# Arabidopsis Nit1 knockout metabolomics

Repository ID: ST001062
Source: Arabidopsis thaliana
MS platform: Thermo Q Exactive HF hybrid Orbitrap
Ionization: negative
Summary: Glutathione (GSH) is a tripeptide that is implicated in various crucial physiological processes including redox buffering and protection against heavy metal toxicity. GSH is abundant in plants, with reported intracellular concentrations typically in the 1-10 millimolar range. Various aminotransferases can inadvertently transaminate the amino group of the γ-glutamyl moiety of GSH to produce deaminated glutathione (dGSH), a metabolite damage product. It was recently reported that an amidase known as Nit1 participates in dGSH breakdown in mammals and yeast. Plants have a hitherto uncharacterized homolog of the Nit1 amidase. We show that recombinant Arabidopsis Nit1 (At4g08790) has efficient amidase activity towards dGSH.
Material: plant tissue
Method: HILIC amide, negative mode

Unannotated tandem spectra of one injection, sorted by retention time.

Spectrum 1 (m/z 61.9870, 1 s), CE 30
mz: 61.9870
relative abundance: 999

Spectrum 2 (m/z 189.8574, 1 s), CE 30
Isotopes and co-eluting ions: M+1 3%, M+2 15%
mz: 61.9871,101.9506,143.8642,161.8749,189.8575
relative abundance: 151,67,999,471,135

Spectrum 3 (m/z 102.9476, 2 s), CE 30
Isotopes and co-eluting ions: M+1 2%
mz: 50.6085,58.9577,68.1428,87.9242,97.3384
relative abundance: 88,358,77,999,67

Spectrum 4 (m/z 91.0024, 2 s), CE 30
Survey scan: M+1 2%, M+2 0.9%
mz: 50.9526,53.9179,59.9668,60.9607,63.9839,68.0170,74.0817,78.9858,82.0836,86.1049
relative abundance: 911,820,802,845,721,876,827,813,999,859

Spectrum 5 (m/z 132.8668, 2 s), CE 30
mz: 71.0126,132.8669
relative abundance: 8,999

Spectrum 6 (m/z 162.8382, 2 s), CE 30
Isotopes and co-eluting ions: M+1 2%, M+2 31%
mz: 61.9871,162.8383
relative abundance: 51,999

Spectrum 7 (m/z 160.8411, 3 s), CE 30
mz: 73.0283,160.8413
relative abundance: 15,999

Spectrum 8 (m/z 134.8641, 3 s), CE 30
mz: 134.8643
relative abundance: 999

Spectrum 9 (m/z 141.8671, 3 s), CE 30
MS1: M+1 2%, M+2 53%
mz: 62.5489,78.3006,90.5260,128.9732,133.1043,141.8672
relative abundance: 21,18,19,19,19,999

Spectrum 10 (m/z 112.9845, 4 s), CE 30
mz: 51.2613,54.2335,68.9944,101.7839
relative abundance: 712,905,999,740

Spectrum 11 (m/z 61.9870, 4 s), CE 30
mz: 61.9870
relative abundance: 999

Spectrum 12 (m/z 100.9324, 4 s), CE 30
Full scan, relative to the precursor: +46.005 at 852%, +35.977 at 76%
mz: 59.0126,73.0281,100.9324
relative abundance: 60,120,999

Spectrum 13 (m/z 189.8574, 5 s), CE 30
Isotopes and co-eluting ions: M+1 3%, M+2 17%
mz: 61.9871,143.8642,161.8749,189.8574
relative abundance: 156,999,493,155

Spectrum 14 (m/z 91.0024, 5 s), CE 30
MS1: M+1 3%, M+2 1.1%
mz: 53.8627
relative abundance: 999

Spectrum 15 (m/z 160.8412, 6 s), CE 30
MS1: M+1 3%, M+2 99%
mz: 59.0126,73.0283,160.8412
relative abundance: 7,12,999

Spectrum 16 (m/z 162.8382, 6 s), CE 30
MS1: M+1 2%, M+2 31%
mz: 61.9870,162.8383
relative abundance: 56,999

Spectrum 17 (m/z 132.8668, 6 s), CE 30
mz: 54.0682,71.0123,115.0024,132.8668
relative abundance: 8,12,30,999

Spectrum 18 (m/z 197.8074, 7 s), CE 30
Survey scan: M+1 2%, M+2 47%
mz: 61.9870,103.9190,123.9008,141.9115,153.8992,160.8413,162.8383,197.8075
relative abundance: 121,49,53,118,139,285,763,999

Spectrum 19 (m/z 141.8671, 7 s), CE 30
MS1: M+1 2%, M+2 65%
mz: 69.9914,87.9533,141.8671
relative abundance: 22,25,999

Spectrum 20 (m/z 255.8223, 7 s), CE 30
mz: 219.8452
relative abundance: 999

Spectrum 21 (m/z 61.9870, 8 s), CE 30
mz: 61.9870
relative abundance: 999

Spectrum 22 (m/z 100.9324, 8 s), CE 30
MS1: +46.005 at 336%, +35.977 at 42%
mz: 59.0127,61.0215,73.0282,100.9323
relative abundance: 55,40,69,999

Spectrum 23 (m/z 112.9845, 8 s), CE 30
mz: 57.3979,61.9739,68.9945,69.7028
relative abundance: 999,859,957,938

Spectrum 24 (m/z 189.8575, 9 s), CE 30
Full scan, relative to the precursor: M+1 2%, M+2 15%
mz: 61.9871,143.8642,161.8749,189.8575
relative abundance: 161,999,482,135

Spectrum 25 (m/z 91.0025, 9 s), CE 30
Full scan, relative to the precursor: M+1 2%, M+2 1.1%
mz: 69.3987
relative abundance: 999

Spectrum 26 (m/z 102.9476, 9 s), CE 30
mz: 54.0653,58.9577,87.9240,95.4224
relative abundance: 257,314,999,262

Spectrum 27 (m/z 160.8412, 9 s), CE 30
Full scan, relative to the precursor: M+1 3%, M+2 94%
mz: 73.0281,160.8413
relative abundance: 11,999

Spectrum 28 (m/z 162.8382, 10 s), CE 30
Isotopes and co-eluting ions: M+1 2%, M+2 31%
mz: 61.9870,162.8383
relative abundance: 79,999

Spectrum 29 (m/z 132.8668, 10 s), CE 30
mz: 71.0124,77.9138,96.9444,115.0025,132.8668
relative abundance: 14,9,9,40,999

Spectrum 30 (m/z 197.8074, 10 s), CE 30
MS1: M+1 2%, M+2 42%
mz: 61.9870,103.9190,123.9006,141.9115,153.8990,160.8413,162.8383,197.8075
relative abundance: 79,32,37,78,107,304,799,999

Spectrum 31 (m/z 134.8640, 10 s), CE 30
mz: 50.9299,103.9747,134.8643
relative abundance: 7,7,999

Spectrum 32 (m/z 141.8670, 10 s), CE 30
mz: 53.4071,54.6383,61.0841,77.2160,82.5619,127.6673,134.4394,139.5799,141.8671
relative abundance: 30,32,26,29,29,29,31,34,999

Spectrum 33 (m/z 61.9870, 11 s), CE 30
mz: 61.9870
relative abundance: 999

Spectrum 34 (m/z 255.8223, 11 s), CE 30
mz: 219.8453,255.8221
relative abundance: 999,44

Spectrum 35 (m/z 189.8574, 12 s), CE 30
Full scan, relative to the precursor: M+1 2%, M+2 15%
mz: 61.9870,143.8642,161.8749,189.8576
relative abundance: 171,999,471,135

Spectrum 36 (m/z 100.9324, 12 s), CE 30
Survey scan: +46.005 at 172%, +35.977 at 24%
mz: 52.9788,59.0125,73.0284,87.8963,100.9324
relative abundance: 28,55,44,29,999

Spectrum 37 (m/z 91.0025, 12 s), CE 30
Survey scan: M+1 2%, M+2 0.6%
mz: 61.0281,77.9277,79.2122
relative abundance: 999,846,838

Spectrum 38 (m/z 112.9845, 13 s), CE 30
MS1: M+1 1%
mz: 53.6268,62.9683,68.9942,77.9454,106.7506
relative abundance: 693,666,999,560,564

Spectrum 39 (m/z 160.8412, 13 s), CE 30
mz: 59.0124,71.0126,73.0282,160.8413
relative abundance: 9,7,12,999

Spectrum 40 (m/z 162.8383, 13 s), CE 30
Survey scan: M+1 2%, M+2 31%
mz: 61.9871,162.8383
relative abundance: 108,999
